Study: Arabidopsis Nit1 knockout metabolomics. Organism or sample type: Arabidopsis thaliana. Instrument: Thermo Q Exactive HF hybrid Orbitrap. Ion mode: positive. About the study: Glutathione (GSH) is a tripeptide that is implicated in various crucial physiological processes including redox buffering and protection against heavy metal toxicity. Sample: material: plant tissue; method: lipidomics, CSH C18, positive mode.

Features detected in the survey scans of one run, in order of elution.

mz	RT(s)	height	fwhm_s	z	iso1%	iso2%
415.3000	147	2.5e6	3	1	36	4
433.3106	147	6.9e5	3	1	33	-
589.2453	147	5.4e5	3	1	54	-
660.4247	148	8.8e5	6	1	36	10
313.2741	148	5.4e5	3	1	32	-
353.2667	148	5.1e5	3	1	20	-
330.3006	148	3.1e5	3	1	31	-
301.1413	148	2.4e6	9	-	-	-
163.1330	148	1.5e6	66	-	-	-
284.3315	149	1.3e6	4	1	20	-
680.4874	149	1.9e6	3	1	40	10
430.3897	149	6.9e5	3	1	24	-
226.9515	150	3.2e5	9	-	-	-
794.5061	150	5.8e5	3	1	52	-
282.2796	150	4.1e5	3	1	20	-
799.4616	150	2.1e6	3	1	45	-
654.3330	150	1.1e6	2	1	39	-
376.3192	150	6.4e5	3	1	21	-
682.3648	150	6.1e5	2	1	46	-
637.3061	150	4.2e5	2	1	42	-
354.3372	151	1.6e6	3	1	23	-
780.4437	151	8.7e5	2	1	48	-
399.3951	151	5.8e5	3	1	26	-
336.3265	151	4.0e5	3	1	25	-
802.4264	151	3.8e5	3	1	41	-
565.4049	152	2.2e6	3	1	42	10
181.1225	152	1.2e6	3	-	-	-
214.1056	152	4.8e5	36	-	-	-
141.0006	152	3.2e6	7	-	-	-
848.5063	153	9.7e5	4	1	48	13
817.4728	153	6.8e5	3	1	52	15
743.4354	153	5.8e5	5	1	51	-
234.2219	153	4.8e5	3	-	-	-
400.3791	154	1.5e6	3	1	22	-
421.2544	154	6.6e5	5	-	-	-
415.2371	154	6.1e5	5	1	25	-
676.4563	154	4.2e5	3	1	38	-
483.2249	155	4.6e5	5	-	-	-
745.5151	155	1.1e6	3	1	38	10
140.0684	155	6.2e5	3	-	-	-
735.4864	155	4.7e5	3	1	41	36
802.5232	155	4.2e5	3	1	44	-
337.2931	155	4.1e5	3	1	29	-
1063.8448	155	3.2e5	18	-	-	-
515.3967	155	3.1e5	1	-	-	-
591.2606	156	4.5e5	3	1	52	-
706.5027	156	3.5e5	3	1	56	-
593.2767	156	3.2e6	3	1	37	8
660.4222	156	2.5e6	3	1	40	7
313.2740	156	2.4e6	3	1	19	-
683.5447	156	1.7e6	3	1	51	10
682.4039	156	6.9e5	3	1	47	-
239.2370	156	4.3e5	3	-	-	-
615.2588	156	3.7e5	3	-	-	-
369.2407	156	3.6e5	4	1	28	-
679.4192	157	2.7e6	2	1	41	9
674.4640	157	2.1e6	3	1	44	-
799.4615	157	2.7e6	3	1	53	-
794.5060	157	7.8e5	4	1	41	-
285.2217	158	8.0e5	4	1	22	-
150.3535	158	3.1e5	3	-	-	-
141.0006	158	3.4e6	9	-	-	-
806.4589	159	2.6e6	3	1	41	11
828.4410	159	1.1e6	4	1	40	-
801.4764	159	2.7e6	3	1	47	13
796.5211	159	5.9e5	3	1	40	-
484.3065	160	3.5e5	2	1	40	-
581.4212	161	8.4e5	3	1	38	-
131.1626	161	5.9e5	21	-	-	-
806.5428	161	4.5e5	3	1	46	-
778.5114	161	2.8e6	3	1	47	13
599.4317	161	8.9e5	3	-	-	-
761.4842	161	6.9e5	3	1	50	12
457.3295	162	2.8e6	2	1	30	5
417.3369	162	9.4e5	3	1	29	-
435.3475	162	7.3e5	3	1	26	-
325.2209	162	6.1e5	27	-	-	-
480.4054	162	5.2e5	3	1	41	-
469.3298	162	3.2e5	3	1	26	-
419.2774	163	4.3e5	3	1	26	-
414.3218	163	3.9e5	3	1	26	-
226.9515	164	3.3e5	21	-	-	-
503.2566	164	3.3e5	2	1	32	-
415.3002	164	3.3e5	3	1	36	-
520.2833	164	6.8e5	3	1	36	31
790.5241	165	8.4e5	3	1	44	15
654.4352	165	6.1e5	3	1	37	-
163.1330	166	1.4e6	19	-	-	-
664.4560	166	4.4e5	3	1	43	-
623.4081	166	2.9e6	4	1	42	9
565.4048	166	1.0e6	5	1	43	9
379.2825	166	9.7e5	3	1	24	-
646.4846	166	8.4e5	3	1	43	14
181.1225	166	5.5e5	5	1	8	-
593.2767	166	3.8e5	2	1	38	-
308.2953	166	3.4e5	3	-	-	-
520.3696	167	4.4e5	3	1	42	-
678.4717	168	9.5e5	5	1	40	10
973.5508	168	5.9e5	3	1	58	24
968.5954	168	3.1e5	4	1	52	14
440.4104	168	3.2e5	3	1	34	-
783.4666	169	3.5e6	3	1	48	-
778.5117	169	1.2e6	2	1	46	14
599.4324	169	3.7e5	2	-	-	-
599.4100	169	2.9e6	3	-	-	-
270.2431	170	2.9e6	2	1	17	-
770.4590	170	1.2e6	3	1	49	13
244.1911	170	1.0e6	3	1	13	-
208.1700	170	6.7e5	3	-	-	-
430.3644	170	5.8e5	3	1	30	-
209.1541	170	5.6e5	2	-	-	-
250.1781	170	4.3e5	3	-	-	-
193.1590	170	3.5e5	3	1	11	-
211.1698	170	3.5e5	3	-	-	-
792.4410	170	7.1e5	3	1	36	-
473.4319	170	6.3e5	3	1	32	-
227.2120	170	5.4e5	2	-	-	-
419.2951	170	3.3e5	2	-	-	-
131.1626	172	7.0e5	14	-	-	-
567.4205	172	5.7e5	3	1	45	-
565.4048	172	4.8e5	2	1	46	-
812.5439	172	3.0e5	6	1	33	-
799.4612	173	2.3e6	2	1	47	-
776.5083	173	2.2e6	2	1	47	30
783.4664	173	1.1e6	3	1	56	-
658.4064	173	6.9e5	4	-	-	-
794.5040	173	5.1e5	4	1	41	-
150.3535	173	4.9e5	2	-	-	-
150.3574	173	3.4e5	2	-	-	-
680.3884	173	3.1e5	4	-	-	-
357.3004	173	4.5e5	4	1	30	-
467.2798	173	3.4e5	3	-	-	-
636.4243	174	2.3e6	4	1	41	7
374.3269	174	5.4e5	4	-	-	-
824.5489	174	5.1e5	5	1	45	-
803.4906	174	5.0e5	4	1	49	-
815.4927	174	6.0e5	2	1	44	-
367.2823	174	3.7e5	2	-	-	-
623.4080	175	2.9e6	3	1	42	13
797.5239	175	3.7e5	4	1	44	-
1071.6394	175	1.4e6	2	1	72	19
1066.6840	175	9.0e5	2	1	51	-
646.4840	175	3.8e5	2	1	34	-
387.2798	175	3.3e5	2	-	-	-
583.4372	176	1.7e6	4	1	40	9
780.5266	176	1.7e6	4	1	49	13
801.4783	176	1.5e6	4	1	47	-
760.4769	176	1.3e6	2	-	-	-
745.4898	176	1.0e6	4	1	46	11
796.5200	176	9.7e5	4	-	-	-
1060.5983	176	3.3e5	7	-	-	-
757.4665	176	9.9e5	2	1	39	14
824.5074	176	4.3e5	2	1	40	-
774.4924	176	3.8e5	3	-	-	-
471.3452	177	1.2e6	3	1	31	-
734.4615	177	9.4e5	3	1	44	-
518.3694	177	5.1e5	4	1	46	-
431.3524	177	4.9e5	2	1	35	-
146.0636	177	4.4e5	19	-	-	-
449.3629	177	4.1e5	2	-	-	-
850.5217	178	2.9e6	3	1	48	15
794.5350	178	1.8e6	5	1	46	-
334.3107	178	5.2e5	2	-	-	-
207.1312	178	3.6e5	3	-	-	-
491.3525	178	3.6e5	2	1	39	-
600.4167	178	2.5e6	4	-	-	-
283.2635	178	1.5e6	2	1	19	-
150.3535	178	7.4e5	2	-	-	-
181.1224	178	6.9e5	3	-	-	-
150.3574	178	5.5e5	2	-	-	-
193.1590	178	4.8e5	3	-	-	-
227.2120	178	4.5e5	3	-	-	-
300.2901	178	3.6e5	2	-	-	-
150.6044	178	3.2e5	2	-	-	-
226.1805	179	3.4e6	2	1	14	-
431.3848	179	2.8e6	3	1	25	-
778.5114	179	2.4e6	4	1	48	-
270.2431	179	2.1e6	3	1	21	-
473.4322	179	6.9e5	2	1	28	-
599.4332	179	5.7e5	3	-	-	-
208.1700	179	5.0e5	2	-	-	-
430.3644	179	4.8e5	2	-	-	-
658.4450	179	4.2e5	3	1	47	-
209.1541	179	4.2e5	2	-	-	-
211.1697	179	3.3e5	3	-	-	-
408.3089	179	3.1e6	3	1	22	-
581.4211	179	6.7e5	3	1	34	-
250.1780	179	3.2e5	2	-	-	-
827.4930	180	8.1e5	4	1	50	-
761.4826	180	6.8e5	6	1	37	-
970.6100	180	5.6e5	5	1	63	-
455.3349	180	5.1e5	2	-	-	-
745.4895	180	4.4e5	3	-	-	-
822.5371	180	4.3e5	2	-	-	-
310.3109	180	3.9e5	2	-	-	-
1154.0046	180	3.5e6	2	3	209	-
975.5660	180	1.4e6	5	1	55	20
611.4676	180	6.3e5	3	1	41	-
1161.3312	180	5.8e5	2	3	220	-
986.6059	180	4.4e5	3	1	55	27
497.2403	180	4.3e5	2	-	-	-
466.3747	180	3.6e5	2	-	-	-
371.2408	180	3.3e5	4	-	-	-
599.4099	180	1.5e6	3	-	-	-
801.4782	180	1.4e6	4	1	51	-
327.2898	180	1.1e6	2	1	20	-
796.5194	180	1.0e6	2	1	48	13
711.5763	180	9.2e5	2	-	-	-
575.2662	180	8.4e5	2	-	-	-
435.2702	180	6.7e5	3	1	24	-
597.2479	180	5.1e5	2	-	-	-
429.2529	180	4.6e5	3	-	-	-
760.4771	180	3.5e5	2	-	-	-
555.3148	181	1.9e6	6	1	26	7
792.5190	181	1.4e6	3	1	48	-
284.2951	181	8.9e5	2	1	18	-
824.5527	181	7.3e5	3	1	56	-
991.5617	181	4.6e5	4	1	63	24
829.5081	181	3.2e6	3	1	52	17
550.3594	181	2.6e6	6	1	28	6
799.4640	181	8.5e5	2	1	48	-
544.3641	181	7.2e5	2	1	36	-
815.4928	182	3.2e6	2	1	49	15
810.5323	182	1.8e6	4	1	41	-
830.4565	182	1.6e6	2	1	52	14
845.5036	182	1.0e6	2	1	47	21
196.6195	182	5.5e5	2	-	-	-
581.4213	182	5.1e5	2	-	-	-
160.0230	182	5.1e5	5	-	-	-
840.5471	182	4.7e5	2	1	34	-
214.0742	182	4.2e5	12	-	-	-
196.6253	182	3.2e5	2	-	-	-
846.4625	182	1.5e6	3	1	52	26
973.5509	182	1.4e6	3	1	45	-
968.5956	182	4.6e5	4	-	-	-
827.4928	183	1.6e6	4	1	40	-
841.5070	183	6.6e5	2	1	52	21
788.5426	183	3.4e5	3	1	42	-
1143.6623	184	5.7e5	1	-	-	-
1143.9965	184	5.6e5	2	-	-	-
748.4765	184	5.6e5	2	1	36	11
1144.3308	184	3.9e5	2	-	-	-
464.3168	184	3.2e5	4	-	-	-
918.6617	184	1.8e6	2	2	121	-
150.3536	184	1.0e6	2	-	-	-
491.3526	184	7.8e5	2	1	41	-
150.3575	184	6.6e5	2	-	-	-
796.5545	184	4.5e5	2	1	51	-
150.6044	184	4.3e5	2	-	-	-
645.4644	184	3.4e5	2	-	-	-
600.4171	184	2.9e6	4	-	-	-
181.1225	184	1.2e6	3	1	6	-
567.4208	184	9.3e5	3	1	35	-
467.2797	184	8.7e5	2	1	38	-
922.1432	184	3.1e5	2	-	-	-
1060.0970	185	2.7e6	8	1	20	-
1076.9011	185	1.4e6	3	3	195	-
822.5365	185	4.5e5	4	1	50	-
466.4106	185	4.2e5	2	-	-	-
623.4520	185	3.3e5	2	-	-	-
395.2771	185	3.3e5	2	-	-	-
226.9517	185	3.1e5	5	-	-	-
780.5268	186	2.4e6	2	1	45	14
1059.8460	186	1.6e6	12	2	134	-
1060.5980	186	1.3e6	11	-	-	-
583.4373	186	1.0e6	1	-	-	-
579.4275	186	4.6e5	2	-	-	-
854.5554	186	4.5e5	4	-	-	-
433.3528	186	4.1e5	2	1	13	-
422.3844	186	3.7e5	2	-	-	-
814.5601	186	3.2e5	4	1	61	-
599.4105	186	2.9e6	2	-	-	-
379.2637	186	2.1e6	2	1	32	-
450.3796	186	1.7e6	2	1	28	-
363.2688	186	8.8e5	2	-	-	-
1059.5948	186	8.1e5	9	-	-	-
415.3423	186	5.5e5	2	-	-	-
221.1538	186	4.0e5	2	-	-	-
741.4718	186	3.9e5	3	1	41	-
581.4002	186	3.8e5	2	-	-	-
426.7732	186	3.4e5	3	-	-	-
361.2531	186	3.3e5	2	-	-	-
301.1414	187	3.6e6	4	1	17	-
557.4144	187	4.4e5	2	-	-	-
141.0006	187	3.6e6	35	-	-	-
214.0803	187	1.3e6	20	-	-	-
815.4932	188	7.6e5	2	-	-	-
214.1469	188	3.2e5	11	-	-	-
337.2531	188	6.1e5	2	1	31	-
456.4206	188	4.2e5	2	-	-	-
757.4657	188	4.0e5	2	1	41	-
513.3876	188	3.7e5	2	-	-	-
848.2792	188	4.7e5	7	-	-	-
341.2691	188	4.0e5	2	-	-	-
846.4615	188	3.8e5	1	-	-	-
841.5067	188	3.4e5	2	1	42	-
567.4206	189	8.1e5	3	-	-	-
214.0742	189	5.9e5	9	-	-	-
788.5435	189	5.6e5	3	1	45	-
194.1213	189	3.9e5	3	-	-	-
754.4668	189	3.1e5	2	-	-	-
479.2516	189	1.5e6	4	1	27	29
1071.5701	189	1.4e6	2	3	246	-
807.5476	189	1.1e6	4	-	-	-
627.4626	189	7.9e5	2	1	35	-
1077.2417	189	6.2e5	2	3	100	-
770.5338	189	5.0e5	3	1	47	-
1094.7130	189	4.0e5	2	-	-	-
437.2668	190	3.6e6	3	1	23	-
489.2805	190	1.8e6	4	1	28	-
826.5605	190	1.3e6	2	1	50	-
140.0683	190	6.7e5	2	-	-	-
607.2924	190	6.3e5	1	-	-	-
242.1209	190	6.2e5	169	-	-	-
483.2635	190	5.2e5	4	1	26	-
848.0774	190	5.0e5	6	-	-	-
265.2529	190	3.9e5	3	-	-	-
405.3192	190	3.2e5	3	-	-	-
445.3688	190	3.2e6	2	1	28	-
783.4662	190	3.1e6	2	1	47	-
463.3787	190	2.8e6	2	1	34	-
444.3688	190	2.5e6	4	-	-	-
778.5096	190	1.1e6	2	1	44	-
1151.0100	190	9.8e5	1	-	-	-
127.7018	190	8.7e5	2	-	-	-
1155.9993	190	8.1e5	1	3	130	-
786.5289	190	7.4e5	3	1	56	-
480.4054	190	6.2e5	2	-	-	-
127.7389	190	5.6e5	1	-	-	-
650.4637	191	1.7e6	2	1	43	-
844.4980	191	6.7e5	2	1	35	-
655.4193	191	5.0e5	2	-	-	-
567.4417	191	4.0e5	2	-	-	-
826.5219	192	1.6e6	2	1	45	13
787.4932	192	2.4e6	4	1	41	-
156.1133	192	8.8e5	119	-	-	-
341.3057	192	6.2e5	2	-	-	-
852.5780	192	6.2e5	2	-	-	-
838.5633	192	3.3e5	2	-	-	-
918.6621	192	3.7e6	2	-	-	-
828.4942	192	2.9e6	2	1	47	-
599.4107	192	1.5e6	3	-	-	-
150.3536	192	1.1e6	2	-	-	-
131.1626	192	1.0e6	21	-	-	-
359.3159	192	9.2e5	3	1	28	-
833.4491	192	7.4e5	2	-	-	-
491.3525	192	7.4e5	2	1	43	-
150.3575	192	7.3e5	2	-	-	-
855.4315	192	5.9e5	2	-	-	-
150.6044	192	4.9e5	2	-	-	-
258.0979	192	4.7e5	168	-	-	-
803.4928	192	4.1e5	3	-	-	-
150.6082	192	3.0e5	2	-	-	-
951.5671	193	5.1e5	2	-	-	-
129.1024	193	4.2e5	37	-	-	-
780.5268	193	2.5e6	4	1	49	-
666.4716	193	2.4e6	2	1	35	-
812.5444	193	1.9e6	4	1	43	-
722.4769	193	1.5e6	2	1	42	-
688.4542	193	7.7e5	2	-	-	-
820.5501	193	7.5e5	8	1	57	-
366.2644	193	6.9e5	23	-	-	-
209.0811	193	3.5e5	3	-	-	-
191.0705	193	3.2e5	4	-	-	-
389.7734	193	3.0e5	4	2	63	-
830.5552	194	3.1e6	2	1	49	15
301.1413	194	2.8e6	4	1	15	-
413.2668	194	1.8e6	4	1	22	-
324.2174	194	1.6e6	4	1	22	-
436.3424	194	1.0e6	4	1	28	-
818.5312	194	9.2e5	3	1	40	-
478.3898	194	7.4e5	5	1	38	-
565.4045	194	6.5e5	3	1	48	-
852.5381	194	4.9e5	3	-	-	-
816.5159	194	4.5e5	2	1	52	-
754.4666	194	4.2e5	2	-	-	-
410.7785	194	3.5e5	4	2	75	-
801.4518	194	3.5e5	1	-	-	-
975.5658	194	1.0e6	2	1	55	-
807.4597	194	5.6e5	2	-	-	-
1079.2306	195	5.7e5	2	-	-	-
800.4456	195	3.8e5	2	-	-	-
214.0333	195	3.4e5	4	-	-	-
181.1225	195	1.6e6	6	1	15	-
527.3374	195	1.2e6	3	1	33	-
190.6196	195	9.2e5	2	-	-	-
811.4972	195	7.9e5	3	-	-	-
827.4925	195	7.6e5	3	-	-	-
190.6251	195	6.2e5	2	-	-	-
1079.5657	195	5.1e5	2	-	-	-
190.8704	195	4.1e5	2	-	-	-
1079.8987	195	4.1e5	2	-	-	-
449.2860	195	3.0e5	2	-	-	-
786.5284	196	8.6e5	2	1	42	-
830.5113	196	6.2e5	4	1	54	-
1077.2425	196	6.1e5	3	3	247	-
781.4653	196	4.5e5	2	2	76	-
822.5310	196	4.3e5	2	-	-	-
810.5280	196	3.6e5	3	-	-	-
842.5608	196	3.2e5	2	-	-	-
